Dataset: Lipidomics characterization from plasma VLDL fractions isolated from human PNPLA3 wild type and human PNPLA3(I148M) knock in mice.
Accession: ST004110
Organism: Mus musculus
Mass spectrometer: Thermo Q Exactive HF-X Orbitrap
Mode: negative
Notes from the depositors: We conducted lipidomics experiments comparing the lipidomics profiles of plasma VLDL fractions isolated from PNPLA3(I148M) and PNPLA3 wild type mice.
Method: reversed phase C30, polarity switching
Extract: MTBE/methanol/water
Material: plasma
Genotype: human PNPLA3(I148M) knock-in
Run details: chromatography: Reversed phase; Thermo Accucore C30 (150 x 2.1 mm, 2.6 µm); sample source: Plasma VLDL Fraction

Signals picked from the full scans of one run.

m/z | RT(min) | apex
500.9070 | 11.66 | 7.2e4
467.9480 | 11.66 | 6.2e4
304.9144 | 11.69 | 8.1e4
311.1693 | 11.71 | 8.9e4
301.5251 | 11.71 | 7.3e4
590.8985 | 11.71 | 5.6e4
550.9452 | 11.72 | 7.0e4
482.9577 | 11.72 | 6.1e4
249.9640 | 11.74 | 1.0e5
250.9808 | 11.75 | 9.2e4
507.2078 | 11.75 | 5.7e4
243.0605 | 11.75 | 5.3e4
229.0375 | 11.77 | 8.3e4
248.9367 | 11.78 | 1.3e5
245.9892 | 11.78 | 8.1e4
249.0103 | 11.80 | 1.5e5
376.0680 | 11.81 | 5.9e4
267.0681 | 11.84 | 9.8e4
247.7946 | 11.84 | 8.1e4
353.9550 | 11.85 | 9.6e4
838.9490 | 11.87 | 9.1e4
439.4161 | 11.87 | 7.4e4
287.0699 | 11.87 | 7.0e4
248.8298 | 11.88 | 1.0e5
652.8294 | 11.88 | 8.0e4
249.0162 | 11.88 | 7.5e4
393.9438 | 11.90 | 5.2e4
552.9431 | 11.91 | 8.8e4
624.8595 | 11.94 | 8.7e4
840.9465 | 11.96 | 9.0e4
311.0481 | 11.96 | 4.9e4
249.9636 | 11.97 | 1.1e5
747.6136 | 11.99 | 1.8e5
640.8106 | 11.99 | 7.7e4
658.8201 | 11.99 | 7.1e4
644.8063 | 11.99 | 5.2e4
294.9538 | 12.00 | 6.3e4
301.5247 | 12.02 | 5.8e4
399.9603 | 12.03 | 7.2e4
634.8827 | 12.03 | 6.8e4
236.9302 | 12.04 | 1.8e5
362.8760 | 12.04 | 1.3e5
250.9807 | 12.04 | 1.2e5
285.9093 | 12.04 | 9.0e4
727.6013 | 12.04 | 7.1e4
355.0877 | 12.04 | 7.0e4
770.9622 | 12.04 | 5.0e4
721.5870 | 12.06 | 1.2e5
249.1161 | 12.06 | 8.8e4
439.8891 | 12.06 | 5.4e4
562.8746 | 12.07 | 2.1e5
812.6291 | 12.09 | 9.9e4
224.9897 | 12.09 | 6.8e4
747.5688 | 12.10 | 1.1e5
582.9093 | 12.10 | 6.9e4
642.8084 | 12.10 | 5.7e4
249.0233 | 12.12 | 1.1e5
540.9250 | 12.12 | 5.5e4
249.9633 | 12.13 | 1.2e5
735.5831 | 12.13 | 8.4e4
756.9459 | 12.13 | 8.0e4
843.5942 | 12.13 | 7.7e4
300.0816 | 12.13 | 6.9e4
840.9481 | 12.13 | 6.7e4
616.8704 | 12.13 | 6.3e4
753.5438 | 12.15 | 8.9e4
249.2139 | 12.15 | 6.4e4
414.9853 | 12.15 | 6.4e4
200.9190 | 12.15 | 5.0e4
245.9890 | 12.16 | 6.6e4
658.8204 | 12.16 | 6.3e4
250.9806 | 12.18 | 1.1e5
436.9526 | 12.18 | 7.7e4
508.8693 | 12.19 | 1.8e5
504.8758 | 12.19 | 1.8e5
542.8304 | 12.19 | 1.4e5
727.6021 | 12.19 | 1.1e5
555.8774 | 12.19 | 1.1e5
600.8538 | 12.19 | 1.1e5
453.4321 | 12.19 | 1.1e5
598.8576 | 12.19 | 9.8e4
582.8440 | 12.19 | 8.2e4
294.9540 | 12.19 | 8.1e4
467.9489 | 12.19 | 7.7e4
218.0781 | 12.19 | 5.7e4
566.8929 | 12.21 | 1.8e5
474.9077 | 12.21 | 1.4e5
454.9011 | 12.21 | 1.3e5
507.9009 | 12.21 | 1.1e5
521.9161 | 12.21 | 1.0e5
469.9458 | 12.21 | 1.0e5
576.8165 | 12.21 | 1.0e5
304.9143 | 12.21 | 6.8e4
317.0966 | 12.21 | 5.9e4
249.9640 | 12.22 | 2.1e5
472.9111 | 12.22 | 2.1e5
574.8196 | 12.22 | 2.0e5
538.8376 | 12.22 | 1.2e5
602.8527 | 12.22 | 1.2e5
397.3691 | 12.22 | 1.2e5
